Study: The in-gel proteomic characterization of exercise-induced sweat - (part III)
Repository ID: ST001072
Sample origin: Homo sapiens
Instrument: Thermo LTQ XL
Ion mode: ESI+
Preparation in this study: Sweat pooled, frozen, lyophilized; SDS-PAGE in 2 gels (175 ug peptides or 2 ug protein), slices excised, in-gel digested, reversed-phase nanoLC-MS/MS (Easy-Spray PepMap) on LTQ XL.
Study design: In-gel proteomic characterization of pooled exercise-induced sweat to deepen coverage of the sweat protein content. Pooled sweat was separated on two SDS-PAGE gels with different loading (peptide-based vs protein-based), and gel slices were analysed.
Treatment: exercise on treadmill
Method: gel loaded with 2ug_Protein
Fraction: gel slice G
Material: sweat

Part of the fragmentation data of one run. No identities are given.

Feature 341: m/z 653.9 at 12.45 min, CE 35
286.0 25
392.8 32
429.3 97
438.0 134
445.1 86
446.0 58
466.0 31
468.0 112
486.6 104
503.2 72
504.7 66
517.6 118
522.7 37
538.7 233
539.8 535
543.9 51
557.1 123
557.8 174
559.2 999
560.0 739
575.9 188
576.5 83
577.9 174
580.8 95
581.9 302
593.0 168
594.8 39
595.8 72
607.0 27
627.8 67
634.9 435
636.0 752
636.9 313
639.1 49
644.5 92
646.0 46

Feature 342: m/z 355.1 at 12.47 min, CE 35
267.0 999
269.0 18
284.9 170
339.0 34

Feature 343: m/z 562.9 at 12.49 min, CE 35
281.0 10
340.2 19
341.2 26
401.0 14
448.9 30
468.2 37
469.1 56
475.1 39
526.9 17
542.9 16
544.3 140
545.0 999
546.0 14
562.7 173

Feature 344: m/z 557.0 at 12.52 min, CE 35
443.0 15
463.1 30
539.8 999
557.0 26

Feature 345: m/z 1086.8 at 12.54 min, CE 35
509.3 11
657.2 65
790.2 18
814.9 10
826.9 46
854.8 43
859.3 37
875.5 19
876.9 24
879.1 49
898.7 261
916.8 108
920.8 27
925.4 18
939.1 69
950.0 44
950.9 46
954.9 50
957.9 48
970.6 16
972.1 251
972.9 572
986.9 25
989.0 12
990.2 83
990.8 118
992.2 203
992.9 999
1010.8 122
1012.0 37
1026.9 12
1042.1 27
1044.9 20
1050.0 22
1067.8 16
1069.7 42

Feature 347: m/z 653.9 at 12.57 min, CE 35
423.3 39
463.9 69
465.3 73
471.2 64
482.8 48
486.2 44
486.9 71
487.9 42
516.8 77
518.8 71
523.2 70
538.9 375
539.6 867
540.5 86
556.9 60
557.7 51
559.2 999
560.1 383
576.9 86
578.0 372
579.0 74
580.4 99
589.6 50
591.7 50
604.9 54
609.3 138
611.8 67
622.4 66
633.1 48
635.2 923
636.0 325
636.9 210
637.9 42
639.1 51
651.6 44
653.7 215

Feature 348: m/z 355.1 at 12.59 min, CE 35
267.0 999
268.9 18
284.9 143
339.0 43

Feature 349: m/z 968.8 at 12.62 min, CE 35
567.0 13
572.7 17
704.7 13
708.6 15
719.1 18
726.9 11
757.0 34
760.2 13
780.9 49
785.0 27
798.8 35
831.7 19
832.8 44
835.7 29
836.8 39
853.8 40
855.0 161
856.0 15
873.6 381
874.7 999
892.3 96
893.5 23
908.8 15
914.9 20
931.7 24
933.2 14
950.6 143
951.6 51
968.7 17

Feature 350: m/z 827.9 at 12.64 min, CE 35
549.0 23
571.8 24
586.7 35
600.5 24
641.0 118
657.0 19
674.7 19
691.0 36
691.6 23
693.0 164
698.0 238
708.8 34
713.9 145
715.1 622
716.1 24
717.3 74
731.6 66
732.8 52
734.0 503
734.9 890
740.8 23
752.5 296
753.2 32
769.0 51
770.9 21
784.0 47
786.5 19
790.5 46
791.9 124
793.0 46
802.8 19
805.0 61
809.5 224
810.6 999
811.5 328
827.9 54

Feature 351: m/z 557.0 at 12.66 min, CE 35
420.8 17
443.0 39
462.8 73
536.9 18
539.3 340
540.0 999
557.0 38

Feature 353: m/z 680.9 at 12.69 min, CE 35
398.8 10
431.1 17
493.0 65
585.0 12
586.8 999
603.3 24
604.6 92
660.1 11
662.9 60

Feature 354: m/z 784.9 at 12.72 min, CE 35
390.0 17
413.9 19
522.6 31
575.7 21
594.1 18
596.9 72
599.2 46
599.9 18
606.8 22
615.9 15
618.8 27
646.9 31
648.9 137
666.0 25
668.7 37
669.7 325
670.9 413
671.9 32
673.0 61
687.1 32
688.1 36
688.9 62
690.9 999
707.5 20
708.5 257
709.4 31
723.0 16
725.4 14
726.2 37
730.3 10
764.7 20
766.1 196
766.9 253
767.9 64
768.8 10
784.8 31

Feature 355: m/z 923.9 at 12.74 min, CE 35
506.9 41
537.0 60
609.7 99
685.6 46
695.9 82
713.0 62
714.9 36
735.0 29
735.8 121
736.7 33
755.7 35
758.1 50
761.0 82
765.4 28
786.2 49
787.1 234
787.9 60
792.7 133
795.9 57
808.8 722
809.9 854
826.7 96
827.7 248
829.0 485
829.9 999
847.0 28
865.1 47
869.4 51
877.0 66
887.1 160
903.3 81
904.1 54
905.2 553
905.9 600
906.8 282
924.0 67

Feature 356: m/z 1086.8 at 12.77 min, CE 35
584.7 24
805.1 31
806.7 153
812.4 15
827.1 31
837.0 19
859.2 42
878.8 30
881.1 42
896.7 79
898.9 82
901.0 13
917.0 23
920.9 67
948.6 13
949.7 168
950.8 123
954.8 16
970.9 32
971.8 118
972.8 806
989.2 28
990.6 287
991.7 84
992.8 999
993.5 12
1008.4 32
1009.8 19
1010.7 60
1023.0 49
1023.8 33
1026.8 47
1050.6 39
1067.7 20
1068.7 46
1070.1 29

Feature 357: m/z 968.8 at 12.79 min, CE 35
479.2 10
487.9 14
525.1 33
561.2 20
653.0 19
688.8 13
708.9 65
739.0 25
740.1 15
759.9 14
760.9 31
778.8 24
780.9 100
817.1 12
831.8 31
832.9 138
835.4 25
836.7 32
851.0 11
853.8 11
854.7 103
855.9 27
856.5 22
871.5 45
872.8 147
873.6 114
874.8 999
875.9 55
883.2 24
891.0 11
892.5 59
897.0 14
906.8 32
909.0 21
922.9 12
950.8 325

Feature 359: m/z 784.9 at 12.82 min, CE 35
411.0 22
480.6 16
505.1 35
512.6 32
561.4 32
562.1 21
580.4 32
597.0 50
598.8 22
614.5 21
619.0 57
623.6 19
627.1 28
636.9 42
647.8 48
648.8 115
658.0 14
669.6 211
670.8 538
673.0 17
687.8 30
688.8 57
690.2 93
691.0 999
691.9 34
693.0 17
693.8 25
708.0 142
708.7 165
709.5 52
765.5 117
766.2 36
766.8 475
767.9 28
772.6 219
784.7 77

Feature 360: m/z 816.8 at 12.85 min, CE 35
355.0 15
429.1 32
430.3 15
431.0 39
545.1 24
586.6 23
628.7 55
647.0 21
666.9 14
679.8 104
680.8 281
684.9 11
698.6 11
701.9 155
702.8 329
705.0 18
720.1 13
720.8 117
722.2 248
723.0 999
740.2 171
740.9 332
758.3 38
770.1 12
772.4 21
774.3 10
778.8 14
780.8 22
784.1 17
797.8 82
798.9 336
799.9 11
807.2 17
816.9 24

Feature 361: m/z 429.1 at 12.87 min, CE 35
207.2 11
208.9 18
293.1 51
315.1 22
319.0 58
335.0 101
341.1 999
352.8 16
357.8 36
358.6 88
410.8 29

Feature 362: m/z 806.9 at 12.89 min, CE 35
394.7 27
534.7 34
580.9 26
618.8 91
636.9 33
656.8 24
665.0 23
669.9 33
671.0 183
675.1 88
690.8 24
692.8 859
693.5 24
694.3 21
708.9 29
710.9 217
712.1 341
713.0 946
717.2 30
730.2 50
731.0 83
734.1 26
737.7 24
749.8 27
761.7 28
768.7 32
770.7 72
772.0 41
785.5 53
786.5 40
787.5 54
788.8 999
789.9 63
792.0 115
794.8 33
806.9 79

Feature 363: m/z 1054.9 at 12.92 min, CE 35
429.3 29
609.0 32
681.0 24
701.1 50
711.0 27
774.8 30
782.5 12
794.9 112
811.9 26
822.8 17
844.6 62
846.9 56
866.8 168
867.9 38
884.8 29
914.9 18
918.7 235
939.6 147
940.8 619
958.5 14
960.1 169
960.9 999
964.1 43
978.6 188
991.6 36
996.4 11
1002.7 15
1008.7 33
1020.9 44
1035.0 11
1037.3 60
1054.9 70

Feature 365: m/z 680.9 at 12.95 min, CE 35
243.3 10
337.0 27
399.0 23
430.8 29
492.9 81
544.9 28
565.6 16
566.8 40
586.3 253
587.0 999
603.0 20
604.0 16
604.7 85
659.9 11
661.1 17
662.0 21
662.8 98
664.0 15
680.5 36

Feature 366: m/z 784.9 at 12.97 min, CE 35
483.9 33
507.0 46
525.1 28
580.1 45
590.9 76
596.9 85
598.0 39
600.8 28
624.4 21
647.8 26
648.5 56
649.1 230
651.0 14
666.8 20
668.7 42
669.7 160
670.9 368
681.6 15
687.2 46
688.8 45
690.1 143
690.9 999
692.0 33
708.4 201
709.1 49
711.6 21
714.1 24
726.3 31
733.1 58
744.4 16
750.4 47
765.8 238
766.8 482
767.6 67
775.0 29
784.7 38

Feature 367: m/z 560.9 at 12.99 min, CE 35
341.1 27
401.2 29
427.0 14
449.0 45
466.4 15
467.5 17
468.4 32
469.0 143
474.9 108
486.7 28
518.9 14
526.9 108
542.3 19
543.1 18
544.9 999
545.9 24
551.2 21

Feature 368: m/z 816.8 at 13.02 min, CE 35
429.0 21
431.1 48
535.0 23
545.1 30
568.6 13
587.0 18
608.0 16
625.1 18
628.8 79
646.7 21
670.6 16
679.8 111
680.9 287
701.8 160
702.8 355
719.2 13
720.8 183
722.1 174
722.9 999
731.0 18
735.9 18
738.5 24
739.2 14
740.0 60
740.7 295
745.8 14
756.6 14
758.1 17
760.0 15
770.9 21
780.9 30
797.8 159
798.8 424
799.9 12
802.6 70
816.8 38

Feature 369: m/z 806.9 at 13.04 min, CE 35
453.2 24
527.0 24
534.5 20
544.7 22
554.9 23
570.0 18
579.1 18
616.2 17
619.1 57
629.0 29
636.5 33
653.1 43
670.2 63
671.0 165
674.9 90
680.9 30
692.3 141
693.1 378
694.9 43
710.5 88
711.9 201
712.9 999
715.0 23
729.8 97
730.7 50
746.9 23
761.0 20
762.6 48
767.2 19
768.9 24
770.7 100
774.4 38
779.0 22
788.7 806
789.5 108
806.8 140

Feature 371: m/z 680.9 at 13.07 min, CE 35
337.1 12
430.9 22
492.9 58
544.8 32
565.7 23
566.8 34
584.3 12
585.4 47
586.5 92
587.1 999
603.6 29
604.8 58
659.6 12
661.9 42
662.9 114
680.7 22

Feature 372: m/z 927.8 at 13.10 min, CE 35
720.8 15
757.6 11
762.6 13
765.0 13
791.8 23
792.9 72
794.7 14
795.8 22
813.8 103
814.8 252
816.9 22
832.7 55
834.1 88
835.0 135
835.9 17
852.6 32
871.8 28
908.8 28
910.8 999
911.9 127
928.1 28

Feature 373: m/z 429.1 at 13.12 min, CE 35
209.0 19
293.1 45
315.0 17
318.9 53
335.0 76
341.0 999
357.8 27
358.6 88
410.9 42

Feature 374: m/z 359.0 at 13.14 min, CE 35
264.8 34
266.9 13
268.1 86
269.1 219
270.0 262
271.1 125
272.1 10
286.0 13
287.0 26
288.0 48
327.1 71
341.0 999
342.0 20
343.1 45
344.5 21
358.8 71

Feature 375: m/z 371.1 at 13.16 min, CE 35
129.0 31
147.0 32
240.7 12
259.0 22
277.0 13
281.1 12
282.2 22
283.2 24
352.4 26
353.0 55
355.1 999

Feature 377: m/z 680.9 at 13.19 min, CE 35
337.0 18
431.0 30
491.8 16
493.0 63
566.0 37
566.9 41
583.7 16
584.8 25
586.3 251
586.9 999
603.5 51
604.8 104
660.0 12
660.8 24
662.1 78
663.0 185
680.6 14

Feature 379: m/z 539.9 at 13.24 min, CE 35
404.0 19
425.1 42
429.1 17
444.1 15
445.4 87
446.0 161
446.9 10
463.5 25
520.7 37
522.1 351
522.8 999
539.8 103

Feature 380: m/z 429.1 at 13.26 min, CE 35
208.9 16
293.0 47
315.1 21
318.9 63
334.9 87
341.1 999
352.7 17
357.6 21
358.5 116
411.0 49

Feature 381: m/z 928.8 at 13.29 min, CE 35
483.1 12
608.0 12
619.4 14
668.7 15
678.7 27
720.7 14
722.9 12
740.9 28
748.3 20
757.4 13
791.9 17
792.7 136
796.3 21
813.7 90
814.8 419
817.5 26
832.7 62
833.8 75
834.9 317
844.6 13
848.5 13
852.7 41
864.5 14
865.4 11
869.8 22
877.9 19
881.4 19
883.0 34
884.7 23
891.9 20
893.0 25
910.1 192
910.9 999
912.0 100
915.2 29
928.6 178

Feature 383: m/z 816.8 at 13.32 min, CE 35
391.0 17
409.0 19
429.0 39
431.1 43
535.1 14
545.1 59
565.4 14
628.7 83
635.6 21
645.6 18
646.5 37
680.1 167
681.0 265
694.3 14
699.2 19
701.3 29
702.2 175
702.9 490
704.9 50
706.9 18
719.4 15
720.7 135
722.2 259
722.9 999
731.0 13
739.7 90
740.6 279
761.9 14
771.0 31
778.6 44
784.4 15
791.0 21
797.7 76
798.8 493
799.7 46
816.8 15

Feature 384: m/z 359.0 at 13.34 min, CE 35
264.9 49
267.0 18
267.9 86
269.1 177
270.0 295
271.1 94
285.9 12
287.0 43
288.0 63
323.0 14
327.0 103
338.8 10
339.9 14
341.0 999
342.0 43
343.0 36
344.4 14
351.0 12
358.8 57

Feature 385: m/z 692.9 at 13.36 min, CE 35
420.9 22
444.9 15
485.3 17
504.7 18
539.0 17
555.9 20
556.7 21
560.8 22
567.0 24
577.8 218
578.8 241
595.9 94
596.8 27
598.3 254
599.1 453
615.7 45
616.8 159
623.7 16
626.6 26
635.0 25
641.2 29
643.7 17
645.5 31
646.7 28
650.0 16
657.1 20
658.7 15
661.0 20
662.6 29
672.6 16
674.8 999
675.9 156
678.2 15
683.8 21
691.1 22
692.7 204

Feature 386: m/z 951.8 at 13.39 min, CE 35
516.1 20
696.9 15
744.1 16
765.8 22
787.4 15
814.9 470
815.9 160
835.1 45
836.8 999
838.0 474
854.8 58
855.8 49
857.1 76
857.8 228
859.0 11
875.1 19
875.8 19
893.5 37
897.3 12
914.7 16
915.4 12
919.8 18
933.1 57
934.1 56

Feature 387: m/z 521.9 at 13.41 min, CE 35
181.0 35
281.2 185
283.2 130
299.7 70
334.1 21
359.3 24
384.8 332
386.0 89
407.1 137
408.0 296
425.2 104
426.9 888
427.7 296
428.8 30
431.2 24
449.7 65
451.2 21
453.4 26
456.3 27
459.0 67
462.0 66
463.3 40
464.3 41
468.0 22
476.1 36
477.1 103
480.3 27
481.0 25
493.1 24
503.1 871
504.0 999
504.9 289
505.9 25
511.8 45
517.5 22
521.5 138

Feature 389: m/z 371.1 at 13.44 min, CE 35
128.9 29
147.0 25
241.1 12
259.1 35
276.9 15
282.0 23
283.1 25
352.9 83
355.1 999
370.8 14
